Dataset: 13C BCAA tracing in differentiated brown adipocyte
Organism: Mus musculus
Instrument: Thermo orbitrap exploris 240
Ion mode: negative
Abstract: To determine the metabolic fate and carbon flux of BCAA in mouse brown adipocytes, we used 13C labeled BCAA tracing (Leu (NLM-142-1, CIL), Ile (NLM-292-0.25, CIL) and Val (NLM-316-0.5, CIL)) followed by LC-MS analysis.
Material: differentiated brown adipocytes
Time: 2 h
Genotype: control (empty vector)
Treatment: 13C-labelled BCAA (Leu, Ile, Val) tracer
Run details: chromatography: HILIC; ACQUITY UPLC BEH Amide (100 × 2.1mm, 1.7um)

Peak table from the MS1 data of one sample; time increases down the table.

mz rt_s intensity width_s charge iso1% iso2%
208.941 33 2.8e5 2 - - -
142.020 33 2.8e5 4 - - -
158.939 33 2.7e5 13 - - -
116.035 33 2.3e5 11 - - -
489.190 33 2.1e5 2 - - -
182.988 33 2.0e5 1 - - -
481.299 33 1.8e5 2 - - -
149.995 33 1.7e5 13 - - -
160.957 33 1.7e5 3 - - -
111.947 33 1.6e5 13 - - -
201.966 33 1.6e5 3 - - -
419.239 33 1.4e5 5 - - -
367.231 33 1.3e5 1 - - -
114.934 33 1.2e5 2 - - -
211.000 33 1.2e5 4 - - -
505.248 33 1.1e5 2 - - -
255.992 33 1.0e5 3 - - -
162.954 33 1.0e5 3 - - -
78.919 33 9.4e4 10 - - -
345.281 33 9.3e4 3 - - -
491.015 33 7.7e4 23 - - -
79.956 33 7.5e4 3 - - -
410.161 33 9.5e5 4 1 17 -
248.973 33 7.1e5 2 - - -
523.256 33 3.4e5 2 - - -
305.176 33 3.3e5 2 - - -
223.020 33 3.2e5 16 - - -
423.161 33 2.8e5 2 - - -
258.122 33 2.3e5 3 2 31 -
226.018 33 2.3e5 3 - - -
383.142 33 1.9e5 3 - - -
129.031 33 1.4e5 29 - - -
201.023 33 1.4e5 2 - - -
286.135 33 1.3e5 4 - - -
437.177 33 1.1e5 2 - - -
235.954 33 1.1e5 3 - - -
256.961 33 8.4e4 7 - - -
239.970 33 8.1e4 2 - - -
440.151 33 8.0e4 2 - - -
212.002 33 8.5e5 3 - - -
651.376 33 4.4e5 2 1 38 -
112.988 33 4.3e5 2 - - -
426.135 33 2.4e5 2 - - -
673.358 33 2.4e5 2 - - -
277.181 33 2.1e5 2 - - -
81.297 33 1.6e5 2 - - -
437.258 33 1.4e5 2 - - -
495.336 33 1.3e5 2 - - -
72.993 33 1.3e5 4 - - -
155.961 33 1.2e5 6 - - -
495.140 33 1.1e5 3 - - -
315.137 33 1.1e5 2 - - -
121.031 33 1.0e5 5 - - -
233.085 33 8.0e4 2 - - -
167.837 33 8.0e4 2 - - -
276.030 33 8.0e4 2 - - -
112.985 33 7.4e4 4 - - -
396.146 34 9.3e5 3 1 17 -
527.326 34 8.1e5 3 - - -
499.294 34 8.0e5 3 - - -
183.012 34 6.1e5 3 - - -
637.360 34 4.6e5 2 - - -
623.344 34 4.3e5 4 - - -
467.304 34 4.3e5 3 - - -
659.342 34 4.0e5 2 1 35 -
412.120 34 3.0e5 3 - - -
409.145 34 2.6e5 3 - - -
475.175 34 2.4e5 3 - - -
100.934 34 1.6e5 12 - - -
369.127 34 1.6e5 3 - - -
210.950 34 1.1e5 3 - - -
101.061 34 1.0e5 6 - - -
171.027 34 9.7e4 4 - - -
379.156 35 7.1e5 4 - - -
115.921 35 6.6e5 4 - - -
382.130 35 5.1e5 4 - - -
337.185 35 4.1e5 4 - - -
73.029 35 4.0e5 5 - - -
281.143 35 2.5e5 4 - - -
236.109 35 1.9e5 3 - - -
305.023 35 1.6e5 9 - - -
481.123 35 1.5e5 3 - - -
186.077 35 1.4e5 11 - - -
433.081 36 7.5e5 3 - - -
309.153 36 6.5e5 4 1 18 -
323.169 36 6.5e5 4 - - -
156.999 36 1.0e5 18 - - -
122.000 36 8.5e4 6 - - -
698.417 36 9.8e5 3 - - -
547.262 36 7.9e5 3 - - -
793.403 36 7.8e5 3 - - -
497.093 36 5.0e5 5 - - -
126.953 36 4.3e5 4 - - -
295.137 36 3.9e5 3 - - -
326.991 36 1.7e5 3 - - -
116.921 36 9.5e4 13 - - -
91.022 37 9.2e5 3 - - -
297.047 37 8.9e5 3 - - -
73.030 37 4.0e5 40 - - -
561.073 37 3.9e5 4 - - -
91.021 37 2.1e5 3 - - -
135.076 37 1.9e5 4 - - -
135.971 37 1.1e5 13 - - -
121.089 37 6.9e4 6 - - -
126.996 38 9.9e5 3 - - -
115.921 38 9.8e5 3 - - -
349.205 38 9.6e5 3 - - -
224.028 38 8.2e5 3 - - -
299.027 38 6.6e5 4 - - -
113.991 38 6.1e5 6 - - -
232.925 38 5.9e5 5 - - -
266.120 38 5.8e5 3 - - -
221.155 38 4.5e5 3 - - -
251.060 38 4.1e5 3 - - -
114.995 38 3.1e5 9 - - -
281.125 38 2.7e5 4 - - -
292.946 38 2.5e5 4 - - -
201.071 38 2.4e5 3 - - -
180.030 38 1.5e5 3 - - -
396.931 38 1.2e5 9 - - -
188.986 38 1.2e5 8 - - -
209.045 38 1.0e5 5 - - -
201.007 38 9.8e4 6 - - -
374.894 38 9.8e4 9 - - -
212.075 38 9.6e4 13 - - -
115.076 38 9.5e4 12 - - -
172.958 39 9.8e5 5 - - -
285.044 39 4.5e5 6 - - -
181.992 39 4.0e5 3 - - -
314.928 39 4.0e5 5 - - -
179.038 39 3.3e5 11 - - -
377.073 39 3.2e5 3 - - -
154.947 39 1.9e5 7 - - -
437.040 39 1.7e5 5 - - -
232.979 39 1.6e5 6 - - -
332.895 39 1.4e5 6 - - -
241.087 39 1.3e5 4 - - -
111.020 39 9.1e4 6 - - -
112.052 39 7.8e4 25 - - -
82.954 40 6.4e5 5 - - -
254.961 40 5.2e5 4 - - -
499.328 40 4.0e5 3 - - -
84.951 40 2.3e5 4 - - -
138.971 40 1.8e5 12 - - -
166.015 40 1.7e5 9 - - -
132.924 40 1.2e5 10 - - -
148.970 40 9.7e4 9 - - -
246.008 41 5.7e5 4 - - -
135.945 41 5.5e5 5 - - -
155.062 41 2.9e5 4 - - -
137.941 41 2.5e5 7 - - -
225.008 42 9.7e5 4 - - -
462.315 42 7.4e5 3 - - -
350.208 42 7.0e5 3 - - -
149.010 42 6.8e5 3 - - -
119.947 42 6.1e5 8 - - -
272.093 42 3.2e5 3 - - -
121.944 42 2.3e5 52 - - -
200.047 42 2.1e5 4 - - -
131.944 42 1.3e5 11 - - -
196.025 43 7.6e5 4 - - -
144.046 43 6.6e5 4 - - -
177.056 43 4.2e5 4 - - -
193.087 43 4.1e5 4 - - -
213.015 43 2.8e5 5 - - -
98.025 43 2.0e5 8 - - -
183.016 43 8.1e4 4 - - -
202.087 43 9.8e5 4 - - -
365.267 43 8.8e5 4 1 29 -
269.212 43 7.4e5 3 - - -
177.041 43 7.3e5 5 - - -
203.086 43 7.2e5 4 - - -
257.176 43 7.1e5 4 - - -
203.086 43 6.7e5 4 - - -
202.069 43 4.8e5 4 - - -
437.267 43 4.4e5 4 - - -
235.182 43 3.5e5 5 - - -
221.067 43 3.4e5 4 - - -
340.210 43 3.3e5 4 - - -
221.155 43 2.8e5 4 - - -
169.123 43 2.6e5 3 - - -
179.071 43 2.5e5 4 - - -
353.210 43 2.1e5 4 - - -
183.139 43 1.3e5 4 - - -
229.145 44 8.3e5 4 - - -
356.171 44 5.5e5 3 - - -
238.959 44 4.8e5 4 - - -
307.176 44 4.5e5 3 - - -
203.023 44 2.8e5 5 - - -
118.970 44 1.1e5 9 - - -
136.892 44 7.8e4 5 - - -
347.860 44 7.2e4 8 - - -
231.944 45 9.5e5 5 - - -
225.927 45 6.9e5 5 - - -
316.921 45 6.2e5 5 - - -
143.991 45 5.6e5 5 - - -
243.899 45 4.2e5 5 - - -
203.962 45 4.1e5 9 - - -
284.970 45 3.6e5 5 - - -
236.992 45 2.9e5 5 - - -
401.899 45 2.8e5 3 - - -
116.973 45 2.6e5 7 - - -
332.895 45 2.5e5 3 - - -
235.974 45 2.5e5 5 - - -
245.895 45 1.7e5 3 - - -
204.000 45 1.6e5 3 - - -
417.873 45 1.5e5 3 - - -
217.878 45 1.4e5 3 - - -
263.150 45 9.7e4 3 - - -
374.879 45 9.4e4 6 - - -
99.009 45 9.0e4 4 - - -
260.926 45 8.1e4 7 - - -
486.877 45 8.0e4 3 - - -
325.133 45 7.3e4 3 - - -
502.850 45 7.2e4 4 - - -
206.961 46 9.6e5 7 1 8 -
244.897 46 4.0e5 3 - - -
253.112 46 2.7e5 5 - - -
287.945 46 2.3e5 5 - - -
286.968 46 2.2e5 5 - - -
119.017 46 2.1e5 20 - - -
124.984 46 1.8e5 12 - - -
169.017 46 1.7e5 6 - - -
289.942 46 1.4e5 4 - - -
242.101 46 8.5e4 4 - - -
185.009 46 7.1e4 4 - - -
163.040 47 6.2e5 8 - - -
113.991 47 2.7e5 4 - - -
292.015 47 1.9e5 7 - - -
162.971 47 1.1e5 7 - - -
237.080 47 1.0e5 8 - - -
262.923 47 9.3e4 6 - - -
289.959 47 8.3e4 6 - - -
121.089 47 7.5e4 6 - - -
193.034 48 5.4e5 2 - - -
126.936 48 2.6e5 10 - - -
156.964 48 9.6e4 3 - - -
245.043 48 7.3e4 4 - - -
302.057 48 7.1e4 5 - - -
299.082 48 2.1e5 9 - - -
361.032 48 1.0e5 10 - - -
355.010 48 7.3e4 7 - - -
337.024 49 1.7e5 4 - - -
351.099 49 1.6e5 9 - - -
216.076 49 1.4e5 8 - - -
248.080 49 1.4e5 6 - - -
363.029 49 8.1e4 9 - - -
195.032 50 2.7e5 9 - - -
156.005 50 8.1e4 13 - - -
482.295 50 8.0e4 10 - - -
286.124 50 7.2e4 6 - - -
563.390 50 7.0e4 8 - - -
202.072 51 7.0e5 7 - - -
119.947 51 5.5e5 72 - - -
211.059 51 1.8e5 12 - - -
135.046 51 1.7e5 6 - - -
375.144 51 1.2e5 8 - - -
214.033 51 1.1e5 9 - - -
441.329 51 1.0e5 3 - - -
253.217 52 8.1e5 4 1 17 -
233.053 52 2.9e5 13 - - -
378.118 52 2.1e5 11 - - -
451.206 52 1.7e5 8 - - -
209.009 52 1.7e5 12 - - -
352.224 52 1.5e5 6 - - -
135.062 52 1.3e5 7 - - -
257.240 52 1.2e5 3 - - -
349.205 52 1.1e5 6 - - -
394.092 52 9.0e4 9 - - -
263.129 52 8.6e4 9 - - -
280.009 52 6.9e4 7 - - -
193.034 53 8.1e5 10 - - -
106.078 53 5.1e5 15 - - -
309.115 53 3.8e5 9 - - -
231.064 53 3.1e5 10 - - -
241.217 53 3.1e5 6 - - -
135.068 53 2.7e5 10 - - -
413.298 53 1.9e5 7 - - -
305.031 53 1.4e5 14 - - -
233.973 53 1.2e5 11 - - -
296.969 53 1.0e5 8 - - -
135.097 53 1.0e5 15 - - -
239.202 53 9.7e4 4 - - -
215.038 53 9.2e4 4 - - -
283.037 53 7.9e4 10 - - -
135.055 53 7.8e4 9 - - -
187.015 53 7.8e4 8 - - -
149.025 53 7.6e4 13 - - -
135.035 53 7.4e4 8 - - -
433.846 53 7.2e4 11 - - -
467.180 53 7.0e4 8 - - -
211.006 53 7.0e4 8 - - -
287.121 54 3.0e5 10 - - -
292.138 54 2.3e5 9 - - -
135.086 54 1.7e5 15 - - -
273.111 54 1.4e5 14 - - -
219.050 54 1.4e5 10 - - -
247.918 54 1.3e5 57 - - -
277.088 54 1.3e5 16 - - -
278.012 54 1.3e5 9 - - -
135.036 54 7.7e4 5 - - -
162.940 55 3.9e5 34 - - -
225.186 55 2.1e5 4 - - -
505.082 55 1.4e5 11 - - -
127.004 55 1.1e5 8 - - -
135.092 55 1.1e5 13 - - -
457.303 55 9.6e4 15 - - -
129.059 55 9.4e4 9 - - -
406.972 55 8.4e4 7 - - -
203.074 55 5.6e5 3 - - -
236.027 55 3.1e5 11 - - -
135.085 55 2.9e5 10 - - -
213.186 55 1.8e5 3 - - -
202.098 55 1.5e5 11 - - -
71.014 55 1.4e5 7 - - -
202.101 55 9.0e4 4 - - -
184.938 55 9.0e4 12 - - -
130.957 55 8.6e4 8 - - -
113.007 55 7.1e4 12 - - -
148.040 56 5.1e5 32 - - -
113.991 56 3.3e5 5 - - -
206.997 56 2.5e5 13 - - -
197.933 56 1.5e5 5 - - -
89.043 56 1.5e5 16 - - -
297.244 56 1.2e5 3 - - -
180.030 56 8.3e4 15 - - -
95.952 57 3.8e5 3 - - -
133.069 57 3.7e5 14 - - -
112.004 57 3.4e5 20 - - -
205.072 57 2.1e5 4 - - -
173.072 57 1.8e5 3 - - -
185.155 57 1.7e5 3 - - -
127.004 57 1.5e5 4 - - -
308.063 57 9.1e4 8 - - -
217.062 57 9.0e4 3 - - -
143.108 58 1.0e6 4 - - -
146.025 58 2.6e5 20 - - -
136.080 58 2.3e5 16 - - -
336.899 58 2.1e5 9 - - -
94.005 58 2.0e5 49 - - -
281.134 58 1.4e5 3 - - -
325.035 58 1.3e5 13 - - -
429.019 58 8.0e4 8 - - -
352.958 58 7.1e4 8 - - -
203.962 59 9.3e5 4 - - -
171.139 59 9.1e5 4 - - -
205.960 59 5.3e5 4 - - -
307.177 59 3.4e5 4 - - -
344.219 59 3.1e5 4 - - -
395.918 59 2.4e5 3 - - -
351.010 59 2.1e5 11 - - -
114.995 59 1.9e5 11 - - -
188.941 59 1.2e5 5 - - -
327.032 59 1.1e5 11 - - -
431.994 59 1.0e5 12 - - -
84.009 59 7.9e4 19 - - -
195.008 60 5.3e5 9 - - -
362.990 60 4.2e5 10 - - -
207.087 60 2.3e5 6 - - -
364.987 60 2.3e5 12 - - -
113.991 60 1.8e5 3 - - -
193.100 60 1.4e5 18 - - -
340.996 60 1.3e5 13 - - -
558.958 60 1.3e5 8 - - -
346.013 60 1.3e5 13 - - -
507.079 60 1.1e5 9 - - -
433.991 60 9.7e4 7 - - -
188.946 61 7.3e5 7 - - -
137.941 61 2.4e5 29 - - -
560.955 61 1.6e5 8 - - -
342.993 61 9.8e4 10 - - -
357.007 61 9.7e4 3 - - -
394.923 61 7.8e4 10 - - -
332.905 61 3.0e5 3 - - -
126.936 61 2.0e5 6 - - -
355.010 61 1.8e5 3 - - -
348.010 61 1.3e5 8 - - -
202.055 61 1.3e5 14 - - -
149.987 61 1.1e5 18 - - -
294.012 61 1.0e5 7 - - -
202.113 61 9.9e4 7 - - -
309.953 61 9.9e4 11 - - -
180.066 61 9.5e4 9 - - -
135.073 62 8.0e5 4 1 11 -
190.956 62 3.3e5 12 - - -
483.971 62 2.1e5 4 - - -
134.092 62 1.2e5 8 - - -
481.974 62 1.1e5 3 - - -
292.015 62 9.3e4 6 - - -
562.952 62 7.6e4 6 - - -
129.019 63 6.4e5 6 - - -
377.908 63 1.6e5 11 - - -
612.833 63 1.6e5 11 - - -
202.117 63 1.2e5 5 - - -
188.931 63 1.1e5 4 - - -
202.046 63 1.1e5 8 - - -
239.023 63 9.1e4 10 - - -
393.882 63 8.7e4 11 - - -
135.945 64 5.7e5 32 - - -
202.067 64 3.6e5 15 - - -
